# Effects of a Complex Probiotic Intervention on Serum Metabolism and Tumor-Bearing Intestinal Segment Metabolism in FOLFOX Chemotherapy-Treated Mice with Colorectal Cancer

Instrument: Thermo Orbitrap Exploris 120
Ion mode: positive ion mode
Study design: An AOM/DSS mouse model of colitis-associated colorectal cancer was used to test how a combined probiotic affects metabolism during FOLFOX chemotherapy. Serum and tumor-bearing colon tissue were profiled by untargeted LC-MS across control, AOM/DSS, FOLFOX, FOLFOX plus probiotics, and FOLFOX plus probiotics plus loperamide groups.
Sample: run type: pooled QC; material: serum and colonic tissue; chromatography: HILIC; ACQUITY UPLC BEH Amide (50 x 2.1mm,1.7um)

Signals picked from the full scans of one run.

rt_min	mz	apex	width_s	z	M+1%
3.61	168.077	2.8e6	4	1	8
3.61	422.106	8.6e5	8	-	-
3.61	212.064	5.5e5	3	-	-
3.61	234.046	5.1e5	3	-	-
3.61	257.161	4.9e5	4	-	-
3.61	317.193	3.7e5	5	-	-
3.61	171.113	2.7e5	4	-	-
3.61	388.230	2.6e5	4	-	-
3.61	337.981	2.4e5	5	-	-
3.62	147.114	1.3e6	3	-	-
3.62	301.151	9.0e5	3	-	-
3.62	259.140	6.2e5	5	-	-
3.62	389.215	5.6e5	3	-	-
3.62	270.120	5.3e5	5	-	-
3.62	371.113	4.7e5	3	-	-
3.62	345.224	4.1e5	3	-	-
3.62	218.113	3.9e5	3	-	-
3.62	202.166	3.7e5	5	-	-
3.62	338.182	3.4e5	5	-	-
3.62	226.107	3.1e5	3	-	-
3.62	330.188	2.7e5	4	-	-
3.62	186.148	2.4e5	3	-	-
3.64	277.150	2.0e6	5	1	9
3.64	171.088	1.9e6	5	-	-
3.64	246.181	1.5e6	4	1	12
3.64	190.107	1.1e6	4	-	-
3.64	233.113	7.0e5	3	-	-
3.64	196.097	5.7e5	3	1	21
3.64	238.045	5.3e5	3	-	-
3.64	172.133	5.1e5	4	-	-
3.64	260.027	5.0e5	3	-	-
3.64	140.002	4.5e5	13	-	-
3.64	216.063	3.7e5	3	-	-
3.64	373.219	3.7e5	5	-	-
3.64	381.213	2.4e5	3	-	-
3.65	385.129	1.7e6	3	-	-
3.65	174.149	9.0e5	3	-	-
3.65	442.277	7.8e5	4	-	-
3.65	228.001	4.7e5	3	-	-
3.65	91.050	4.2e5	3	-	-
3.65	157.083	4.1e5	13	-	-
3.65	173.092	3.8e5	3	-	-
3.65	310.176	3.7e5	11	-	-
3.65	188.128	3.1e5	3	-	-
3.65	166.026	3.1e5	3	-	-
3.66	434.189	2.4e6	3	1	21
3.66	156.077	1.2e6	3	-	-
3.66	578.305	1.0e6	3	-	-
3.66	159.168	8.9e5	3	-	-
3.66	107.967	6.7e5	13	-	-
3.66	184.133	5.4e5	6	-	-
3.66	181.028	4.1e5	15	-	-
3.66	103.123	3.0e5	13	-	-
3.66	206.102	2.3e5	5	-	-
3.67	90.091	3.8e5	5	-	-
3.68	579.683	3.4e6	3	-	-
3.68	161.130	3.3e6	3	-	-
3.68	408.642	1.8e6	3	-	-
3.68	446.159	1.3e6	4	-	-
3.69	88.256	3.3e6	3	-	-
3.69	545.180	2.5e6	3	-	-
3.69	663.238	1.4e6	2	-	-
3.69	269.094	9.9e5	3	-	-
3.69	166.064	9.3e5	5	-	-
3.70	522.203	3.0e6	3	-	-
3.70	762.271	3.0e6	3	1	34
3.70	124.998	1.7e6	4	-	-
3.70	71.073	1.5e6	4	-	-
3.70	86.096	1.4e6	4	-	-
3.70	98.986	1.4e6	4	-	-
3.70	240.100	1.2e6	5	-	-
3.70	98.983	1.1e6	4	-	-
3.70	86.098	8.7e5	4	-	-
3.71	780.280	3.5e6	3	-	-
3.71	298.063	2.9e6	5	-	-
3.71	530.187	2.8e6	2	2	43
3.71	176.092	1.4e6	3	-	-
3.71	627.172	1.1e6	2	-	-
3.72	404.131	3.3e6	3	-	-
3.72	384.066	2.0e6	5	-	-
3.72	386.120	1.9e6	3	-	-
3.72	264.040	1.9e6	4	-	-
3.72	189.123	1.4e6	6	-	-
3.72	266.076	1.4e6	5	-	-
3.72	432.222	1.3e6	6	-	-
3.72	225.100	9.2e5	6	-	-
3.72	403.134	8.6e5	3	-	-
3.72	227.081	7.4e5	4	-	-
3.74	473.166	2.6e6	2	-	-
3.74	159.076	2.1e6	7	-	-
3.74	244.094	1.6e6	3	-	-
3.74	710.204	1.4e6	2	-	-
3.74	732.185	1.3e6	2	-	-
3.74	302.145	8.3e5	3	-	-
3.74	229.058	6.1e5	2	-	-
3.75	102.055	3.5e6	3	-	-
3.75	254.019	3.4e6	3	-	-
3.75	198.052	3.2e6	3	-	-
3.75	195.003	3.1e6	3	-	-
3.75	153.071	2.3e6	3	-	-
3.75	571.620	1.4e6	3	-	-
3.75	712.121	1.3e6	2	-	-
3.75	480.156	1.2e6	3	-	-
3.75	635.326	1.2e6	3	-	-
3.75	149.057	6.1e5	3	-	-
3.75	193.126	4.6e5	16	-	-
3.75	153.077	4.4e5	3	-	-
3.76	89.055	2.1e6	4	-	-
3.76	375.198	1.6e6	3	-	-
3.76	497.065	1.5e6	3	-	-
3.76	240.087	1.3e6	3	-	-
3.76	318.167	1.2e6	3	-	-
3.76	107.065	1.1e6	3	-	-
3.76	549.281	8.5e5	3	-	-
3.76	385.128	7.0e5	5	-	-
3.76	334.663	5.9e5	3	-	-
3.76	417.245	4.4e5	4	-	-
3.76	408.214	4.2e5	2	-	-
3.76	318.178	3.9e5	4	-	-
3.76	302.208	3.8e5	3	-	-
3.76	85.048	3.6e5	3	-	-
3.76	400.255	3.5e5	3	-	-
3.76	232.165	3.2e5	4	-	-
3.76	317.083	3.1e5	3	-	-
3.76	432.257	3.0e5	3	-	-
3.76	688.082	2.7e5	3	-	-
3.76	261.144	2.3e5	4	-	-
3.77	192.024	2.8e6	4	-	-
3.77	578.305	2.6e6	3	1	28
3.77	198.085	2.0e6	6	-	-
3.77	290.160	1.8e6	3	-	-
3.77	198.038	1.4e6	3	-	-
3.77	429.062	1.3e6	3	-	-
3.77	276.001	9.9e5	5	-	-
3.77	215.139	9.9e5	4	-	-
3.77	361.059	8.3e5	3	-	-
3.77	219.134	8.1e5	2	-	-
3.77	214.059	7.9e5	5	-	-
3.77	367.073	7.8e5	3	-	-
3.77	284.135	6.9e5	11	-	-
3.77	365.105	6.7e5	3	-	-
3.77	242.115	6.1e5	3	-	-
3.77	375.260	5.9e5	3	-	-
3.77	265.111	5.5e5	15	-	-
3.77	666.100	5.4e5	3	-	-
3.77	289.187	5.3e5	3	-	-
3.77	435.076	4.6e5	3	-	-
3.77	442.277	4.6e5	6	-	-
3.77	345.213	4.5e5	5	-	-
3.77	207.998	3.4e5	3	-	-
3.77	445.036	3.0e5	3	-	-
3.77	440.061	2.9e5	3	-	-
3.77	373.220	2.9e5	3	-	-
3.77	480.258	2.5e5	7	-	-
3.77	338.183	2.5e5	5	-	-
3.78	225.207	1.4e6	18	-	-
3.78	213.098	8.3e5	14	-	-
3.78	372.142	8.2e5	3	-	-
3.78	157.061	6.2e5	3	-	-
3.78	234.123	4.9e5	5	-	-
3.78	444.282	4.7e5	4	-	-
3.78	371.240	4.6e5	5	-	-
3.78	181.085	4.4e5	3	-	-
3.78	214.006	3.7e5	3	-	-
3.78	360.224	3.6e5	5	-	-
3.78	402.246	3.6e5	8	-	-
3.78	345.224	3.3e5	4	-	-
3.78	446.272	3.2e5	4	-	-
3.78	446.237	3.1e5	4	-	-
3.78	281.107	2.6e5	9	-	-
3.78	255.145	2.4e5	11	-	-
3.79	284.161	1.5e6	7	1	14
3.79	201.087	1.0e6	3	-	-
3.79	168.077	8.3e5	14	-	-
3.79	203.139	7.9e5	5	-	-
3.79	227.114	5.6e5	16	-	-
3.79	270.119	4.8e5	11	-	-
3.79	415.047	4.8e5	3	-	-
3.79	221.642	4.6e5	4	-	-
3.79	121.105	4.4e5	15	-	-
3.79	333.059	4.2e5	6	-	-
3.79	186.124	3.0e5	11	-	-
3.79	303.177	2.7e5	4	-	-
3.79	303.141	2.7e5	3	-	-
3.79	404.225	2.6e5	3	-	-
3.80	170.092	1.9e6	15	1	8
3.80	249.108	1.1e6	4	-	-
3.80	346.172	8.7e5	4	-	-
3.80	347.044	6.8e5	3	-	-
3.80	288.130	6.3e5	3	-	-
3.80	95.060	6.0e5	13	-	-
3.80	255.098	5.3e5	15	-	-
3.80	447.725	4.7e5	3	-	-
3.80	369.025	3.8e5	3	-	-
3.80	328.161	3.4e5	4	-	-
3.80	177.025	2.8e5	8	-	-
3.80	191.040	2.5e5	7	-	-
3.81	178.009	3.3e6	6	-	-
3.81	333.028	9.1e5	5	-	-
3.81	88.039	6.2e5	5	-	-
3.81	193.983	5.8e5	6	-	-
3.81	349.002	3.4e5	5	-	-
3.81	116.034	3.3e5	5	-	-
3.81	130.097	3.1e5	15	-	-
3.81	288.228	3.0e5	5	-	-
3.82	116.070	2.0e6	14	1	7
3.82	357.008	1.8e6	3	-	-
3.82	134.081	1.3e6	3	-	-
3.82	359.007	1.2e6	3	-	-
3.82	376.993	1.2e6	3	-	-
3.82	120.065	9.5e5	15	-	-
3.82	104.071	6.4e5	15	-	-
3.82	602.308	6.0e5	5	1	35
3.82	176.066	5.1e5	3	-	-
3.82	126.102	4.9e5	14	-	-
3.82	245.124	4.5e5	3	-	-
3.82	333.214	3.3e5	3	-	-
3.82	133.080	2.7e5	14	-	-
3.82	288.166	2.6e5	3	-	-
3.82	336.165	2.5e5	8	-	-
3.82	343.161	2.4e5	3	-	-
3.82	311.033	2.4e5	4	-	-
3.84	283.165	2.6e6	3	-	-
3.84	174.087	2.1e6	14	1	7
3.84	314.171	1.6e6	8	1	15
3.84	271.165	7.8e5	3	-	-
3.84	357.213	6.1e5	4	-	-
3.84	231.098	6.0e5	3	-	-
3.84	350.016	3.8e5	3	-	-
3.84	129.066	3.1e5	16	-	-
3.84	178.993	2.5e5	6	-	-
3.84	215.965	2.4e5	8	-	-
3.84	231.134	2.4e5	7	-	-
3.85	162.076	1.9e6	3	-	-
3.85	74.096	9.6e5	51	-	-
3.85	324.097	8.8e5	3	-	-
3.85	740.877	8.2e5	3	2	76
3.85	175.108	7.7e5	3	-	-
3.85	199.991	6.6e5	7	-	-
3.85	299.160	5.2e5	4	-	-
3.85	387.140	3.7e5	4	-	-
3.85	416.225	3.5e5	3	-	-
3.85	218.125	3.4e5	3	-	-
3.85	257.125	3.0e5	14	-	-
3.86	331.209	3.3e6	3	1	12
3.86	220.118	1.9e6	3	-	-
3.86	146.165	1.7e6	11	1	7
3.86	258.144	1.2e6	3	-	-
3.86	430.205	1.1e6	3	-	-
3.86	303.130	1.0e6	3	-	-
3.86	156.102	9.1e5	4	-	-
3.86	487.263	8.1e5	3	1	24
3.86	389.215	5.7e5	3	-	-
3.86	417.271	4.7e5	3	-	-
3.86	352.055	3.5e5	5	-	-
3.86	291.076	3.1e5	2	-	-
3.86	414.271	3.0e5	5	-	-
3.86	148.097	2.9e5	11	-	-
3.86	191.139	2.7e5	13	-	-
3.86	441.155	2.7e5	3	-	-
3.86	103.123	2.5e5	13	-	-
3.87	280.035	1.1e6	3	-	-
3.87	402.209	9.2e5	3	-	-
3.87	330.073	8.8e5	10	-	-
3.87	129.102	6.0e5	9	-	-
3.87	235.129	3.7e5	6	-	-
3.87	107.967	3.7e5	8	-	-
3.87	347.192	3.5e5	3	-	-
3.87	241.080	2.9e5	3	-	-
3.87	128.953	2.8e5	9	-	-
3.87	247.129	2.4e5	9	-	-
3.87	104.992	2.4e5	11	-	-
3.88	287.171	2.4e6	3	1	13
3.88	276.156	2.4e6	3	-	-
3.88	266.123	1.4e6	5	1	11
3.88	401.214	1.0e6	4	-	-
3.88	270.145	9.8e5	11	1	11
3.88	306.155	4.9e5	3	-	-
3.88	417.246	4.8e5	5	-	-
3.88	172.072	4.3e5	4	-	-
3.88	370.052	3.8e5	4	-	-
3.88	288.106	3.2e5	3	-	-
3.88	248.113	2.8e5	5	-	-
3.89	348.070	2.8e6	5	1	11
3.89	72.081	1.8e6	12	-	-
3.89	272.172	1.8e6	5	1	9
3.89	200.032	1.7e6	3	-	-
3.89	91.050	1.2e6	13	-	-
3.89	222.014	8.6e5	2	-	-
3.89	413.203	6.2e5	4	1	25
3.89	278.076	2.7e5	5	-	-
3.89	392.034	2.7e5	4	-	-
3.89	227.103	2.6e5	3	-	-
3.89	496.324	2.6e5	5	-	-
3.90	89.107	1.3e6	13	-	-
3.90	157.083	5.8e5	12	-	-
3.90	140.002	5.7e5	14	-	-
3.90	375.187	5.1e5	3	-	-
3.90	436.243	5.1e5	6	2	44
3.90	84.081	3.4e5	14	-	-
3.90	272.161	3.4e5	5	-	-
3.90	257.075	2.7e5	3	-	-
3.90	449.261	2.3e5	3	-	-
3.92	235.092	2.0e6	4	1	9
3.92	316.150	1.2e6	3	-	-
3.92	165.051	1.1e6	14	-	-
3.92	347.204	8.3e5	5	1	17
3.92	332.052	7.4e5	3	-	-
3.92	147.113	7.1e5	14	-	-
3.92	325.999	4.4e5	3	-	-
3.92	388.231	3.8e5	5	-	-
3.92	189.179	3.4e5	15	-	-
3.92	302.146	3.4e5	4	-	-
3.93	304.017	2.4e6	4	-	-
3.93	243.109	2.0e6	3	1	9
3.93	298.009	1.3e6	4	-	-
3.93	106.050	1.2e6	5	-	-
3.93	217.082	1.2e6	3	-	-
3.93	205.118	1.0e6	3	-	-
3.93	242.042	9.5e5	3	-	-
3.93	319.991	9.1e5	3	-	-
3.93	110.071	8.3e5	13	-	-
3.93	122.081	7.8e5	12	-	-
3.93	203.150	7.6e5	15	-	-
3.93	298.101	7.3e5	3	-	-
3.93	519.099	6.7e5	3	-	-
3.93	389.178	6.5e5	3	-	-
3.93	541.081	6.5e5	3	-	-
3.93	218.077	5.5e5	3	-	-
3.93	173.021	5.4e5	3	-	-
3.93	284.085	4.5e5	3	-	-
3.93	563.063	4.2e5	3	-	-
3.93	403.230	3.9e5	4	-	-
3.93	474.267	3.9e5	3	-	-
3.93	70.065	3.2e5	13	-	-
3.93	334.172	3.1e5	3	-	-
3.93	140.118	2.7e5	14	-	-
3.93	106.086	2.6e5	13	-	-
3.93	120.081	2.4e5	12	-	-
3.94	249.119	3.4e6	4	1	8
3.94	241.129	3.3e6	4	1	10
3.94	114.066	2.8e6	15	1	4
3.94	290.207	1.9e6	3	1	12
3.94	342.166	1.5e6	3	1	17
3.94	343.234	6.4e5	4	-	-
3.94	272.124	5.8e5	3	-	-
3.94	309.129	5.4e5	3	-	-
3.94	598.306	5.0e5	7	2	67
3.94	221.077	4.7e5	3	-	-
3.94	545.286	3.9e5	3	-	-
3.94	377.202	3.8e5	3	-	-
3.94	381.213	3.7e5	7	-	-
3.94	374.239	3.2e5	5	-	-
3.94	188.092	2.7e5	3	-	-
3.94	204.098	2.4e5	3	-	-
3.95	423.043	2.9e6	3	-	-
3.95	177.033	2.0e6	4	-	-
3.95	355.092	1.8e6	3	1	11
3.95	345.084	1.5e6	4	1	10
3.95	300.155	1.4e6	4	1	16
3.95	417.209	1.3e6	3	-	-
3.95	314.123	1.2e6	3	-	-
3.95	349.100	1.1e6	3	-	-
3.95	231.108	1.1e6	4	-	-
3.95	262.103	1.1e6	5	-	-
3.95	286.140	9.9e5	3	-	-
3.95	343.209	9.8e5	5	1	13
3.95	391.194	8.3e5	3	-	-
3.95	323.102	6.4e5	4	-	-
3.95	322.070	5.8e5	4	-	-
3.95	361.058	5.1e5	4	-	-
3.95	331.111	5.1e5	3	-	-
3.95	228.027	5.0e5	4	-	-
3.95	181.028	4.8e5	17	-	-
3.95	377.074	4.7e5	3	-	-
3.95	317.182	4.2e5	3	-	-
3.95	411.745	4.1e5	7	2	62
3.95	210.133	3.7e5	5	-	-
3.95	351.096	3.2e5	3	-	-
3.95	250.009	3.0e5	4	-	-
3.95	188.055	3.0e5	3	-	-
3.95	288.065	2.9e5	5	-	-
3.95	222.097	2.3e5	3	-	-
3.96	205.082	3.3e6	4	1	7
3.96	262.176	2.5e6	3	-	-
3.96	447.220	1.9e6	3	-	-
3.96	303.177	1.7e6	3	-	-
3.96	367.198	8.6e5	5	1	18
3.96	302.135	7.8e5	3	-	-
3.96	271.104	7.8e5	3	-	-
3.96	341.182	5.6e5	10	-	-
3.96	289.187	3.7e5	3	-	-
3.96	373.220	3.5e5	3	-	-
3.96	280.139	3.5e5	3	-	-
3.96	427.205	3.4e5	3	-	-
3.96	367.065	3.1e5	3	-	-
3.96	418.241	2.8e5	5	-	-
3.96	411.224	2.7e5	5	-	-
3.96	143.081	2.3e5	11	-	-
3.97	274.103	2.7e6	3	-	-
